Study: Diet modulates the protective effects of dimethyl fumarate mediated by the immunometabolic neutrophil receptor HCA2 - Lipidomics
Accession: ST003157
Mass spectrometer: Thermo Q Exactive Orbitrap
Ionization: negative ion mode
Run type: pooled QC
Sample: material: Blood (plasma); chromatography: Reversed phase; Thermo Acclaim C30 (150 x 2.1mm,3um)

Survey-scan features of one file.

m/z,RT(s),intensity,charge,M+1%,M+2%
939.522,470,1.6e5,1,57,-
1936.027,470,1.5e5,-,-,-
831.546,470,1.5e5,-,-,-
1876.005,470,1.5e5,1,50,-
1741.031,470,1.5e5,-,-,-
771.517,470,1.4e5,-,-,-
1007.511,470,1.3e5,-,-,-
1051.450,470,1.2e5,-,-,-
2613.562,470,9.6e4,1,130,-
378.153,470,7.2e4,-,-,-
2021.990,470,6.2e4,-,-,-
602.482,474,3.4e5,-,-,-
1025.432,474,2.9e5,1,58,-
1843.040,474,2.7e5,1,106,68
1979.016,474,1.4e5,1,72,-
2727.554,474,5.4e4,-,-,-
1775.050,476,4.0e5,1,110,59
1632.119,476,2.7e5,1,123,-
972.492,476,2.5e5,-,-,-
1582.103,476,2.5e5,1,113,48
1700.107,476,1.7e5,1,97,-
1911.023,476,1.3e5,1,132,74
1710.075,476,1.3e5,-,-,-
1948.055,476,1.2e5,1,131,-
1766.041,476,1.1e5,-,-,-
2649.582,476,8.9e4,1,98,-
1024.505,476,8.6e4,-,-,-
782.534,476,8.4e4,-,-,-
2692.554,476,7.5e4,-,-,-
1019.510,479,6.2e5,1,68,-
1733.081,479,5.4e5,1,94,72
840.578,479,4.4e5,1,50,-
1812.082,479,4.0e5,1,101,57
1801.066,479,3.8e5,1,97,83
1087.496,479,3.6e5,1,65,25
816.531,479,3.4e5,1,54,-
1040.479,479,2.8e5,1,64,-
1869.052,479,2.7e5,1,95,80
870.587,479,2.5e5,1,57,-
1880.070,479,2.3e5,1,93,-
717.520,479,2.1e5,-,-,-
1108.465,479,2.1e5,1,61,-
983.462,479,2.0e5,1,54,-
712.493,479,2.0e5,-,-,-
1650.093,479,1.9e5,1,98,45
1768.095,479,1.9e5,1,101,60
1719.074,479,1.9e5,1,54,-
843.551,479,1.9e5,-,-,-
908.564,479,1.6e5,-,-,-
1176.453,479,1.5e5,1,53,-
1833.016,479,1.4e5,-,-,-
976.550,479,1.3e5,-,-,-
2016.040,479,1.2e5,1,64,-
1044.539,479,1.1e5,-,-,-
1787.070,479,1.1e5,1,71,-
1119.434,479,1.0e5,-,-,-
1822.034,479,9.4e4,1,107,-
1125.558,479,9.1e4,-,-,-
1825.055,479,9.1e4,-,-,-
911.537,479,8.8e4,-,-,-
941.492,479,8.5e4,-,-,-
979.523,479,8.4e4,-,-,-
405.189,479,8.3e4,-,-,-
2005.018,479,8.2e4,1,118,-
1187.420,479,8.0e4,-,-,-
1836.079,479,7.5e4,-,-,-
938.576,479,6.2e4,-,-,-
1615.076,482,3.9e5,1,94,47
684.542,482,3.4e5,-,-,-
1166.498,482,3.2e5,1,55,20
1683.058,482,2.6e5,1,107,44
1155.484,482,2.4e5,1,77,30
1751.043,482,2.4e5,1,82,-
968.563,482,2.3e5,-,-,-
752.522,482,2.0e5,-,-,-
1819.030,482,1.8e5,1,82,-
1036.552,482,1.4e5,-,-,-
1937.037,482,1.3e5,1,122,73
1888.031,482,1.2e5,-,-,-
1223.470,482,1.2e5,1,64,-
880.533,482,9.5e4,-,-,-
1112.527,482,9.5e4,-,-,-
1955.010,482,9.0e4,-,-,-
830.496,482,8.6e4,-,-,-
1092.493,482,8.6e4,-,-,-
1047.511,482,8.5e4,-,-,-
1006.562,482,7.4e4,-,-,-
1244.440,482,6.8e4,-,-,-
969.494,485,6.0e5,1,51,-
762.574,485,5.8e5,1,43,-
1037.481,485,3.8e5,1,63,-
730.548,485,2.6e5,-,-,-
1105.468,485,2.2e5,1,68,-
782.498,485,1.9e5,-,-,-
1234.485,485,1.7e5,1,65,-
1173.458,485,1.3e5,1,68,-
1302.471,485,1.2e5,1,55,-
1370.462,485,5.5e4,-,-,-
719.488,488,7.6e4,-,-,-
926.593,488,7.6e4,-,-,-
1027.449,488,7.3e4,-,-,-
1542.830,491,2.5e5,1,81,-
1063.499,491,2.1e5,1,55,-
1131.486,491,1.4e5,-,-,-
906.549,491,8.7e4,-,-,-
1739.051,491,5.8e4,-,-,-
1670.063,491,4.7e4,-,-,-
956.489,493,3.2e5,1,56,-
995.512,493,3.0e5,1,52,-
784.551,493,2.6e5,1,55,-
1024.474,493,2.2e5,1,54,-
804.519,493,1.6e5,1,62,-
1671.067,493,7.7e4,-,-,-
910.557,493,7.4e4,-,-,-
1122.709,493,6.9e4,-,-,-
809.518,493,6.9e4,-,-,-
1602.075,493,5.4e4,1,100,-
1004.509,495,4.4e5,-,-,-
856.533,495,3.1e5,-,-,-
1140.484,495,2.1e5,-,-,-
1073.499,495,1.4e5,-,-,-
1208.471,495,1.3e5,1,51,-
860.579,495,1.1e5,1,77,-
1021.500,495,7.2e4,-,-,-
339.200,495,5.2e4,-,-,-
311.169,495,4.3e4,-,-,-
728.524,498,5.2e5,1,51,-
914.519,498,1.3e5,1,73,-
1786.072,498,9.7e4,-,-,-
1122.512,501,3.9e5,1,59,-
1674.099,501,3.6e5,1,110,-
1064.479,501,3.1e5,-,-,-
1640.095,501,1.3e5,-,-,-
1768.104,501,1.3e5,-,-,-
882.548,501,7.9e4,-,-,-
1794.102,504,5.9e5,-,-,-
1606.102,504,5.1e5,1,103,-
1632.121,504,4.1e5,1,103,-
602.482,504,4.0e5,1,46,-
996.490,504,4.0e5,1,61,42
2597.637,504,3.7e5,1,108,103
1757.087,504,3.6e5,1,117,60
791.484,504,2.8e5,-,-,-
897.554,504,2.5e5,-,-,-
1703.112,504,2.1e5,-,-,-
810.566,504,2.0e5,-,-,-
770.511,504,1.8e5,-,-,-
1571.109,504,1.2e5,-,-,-
935.538,504,1.1e5,-,-,-
2529.654,507,6.2e5,1,140,-
894.587,507,5.3e5,1,61,-
2494.646,507,4.3e5,1,161,-
688.492,507,4.1e5,-,-,-
2323.669,507,4.1e5,1,171,-
867.549,507,4.0e5,-,-,-
2392.661,507,4.0e5,-,-,-
1587.108,507,3.4e5,-,-,-
2563.635,507,3.1e5,1,76,-
737.537,507,3.0e5,-,-,-
932.564,507,2.4e5,-,-,-
764.556,507,2.1e5,-,-,-
2666.629,507,2.1e5,-,-,-
1803.057,507,2.1e5,1,66,-
1530.127,507,2.0e5,1,144,-
2403.663,507,1.8e5,-,-,-
791.586,507,1.6e5,-,-,-
1700.113,507,1.4e5,-,-,-
2479.649,507,1.4e5,-,-,-
791.599,507,1.3e5,-,-,-
1000.551,507,1.2e5,-,-,-
820.572,510,4.7e5,-,-,-
745.504,510,4.1e5,-,-,-
1647.124,510,3.8e5,-,-,-
557.457,510,3.4e5,1,43,-
1557.092,510,3.2e5,-,-,-
1820.119,510,2.1e5,-,-,-
780.519,510,1.9e5,-,-,-
2460.644,510,1.9e5,-,-,-
893.497,510,1.6e5,-,-,-
1667.103,510,1.5e5,-,-,-
806.533,510,1.5e5,-,-,-
1708.152,513,2.6e5,-,-,-
818.518,513,2.5e5,-,-,-
1602.071,513,2.3e5,-,-,-
1715.104,513,1.7e5,-,-,-
2623.660,513,1.7e5,-,-,-
2588.636,513,1.4e5,-,-,-
1012.551,517,5.4e5,1,56,-
890.592,517,2.3e5,-,-,-
1080.540,517,1.8e5,-,-,-
1424.826,520,3.5e5,-,-,-
1582.101,520,3.1e5,1,94,-
775.525,520,2.8e5,-,-,-
909.552,520,2.4e5,1,56,-
438.098,520,1.6e5,-,-,-
659.514,523,2.2e5,-,-,-
713.560,526,6.1e5,-,-,-
1411.068,526,4.3e5,-,-,-
1030.523,526,2.7e5,-,-,-
1040.479,526,2.3e5,-,-,-
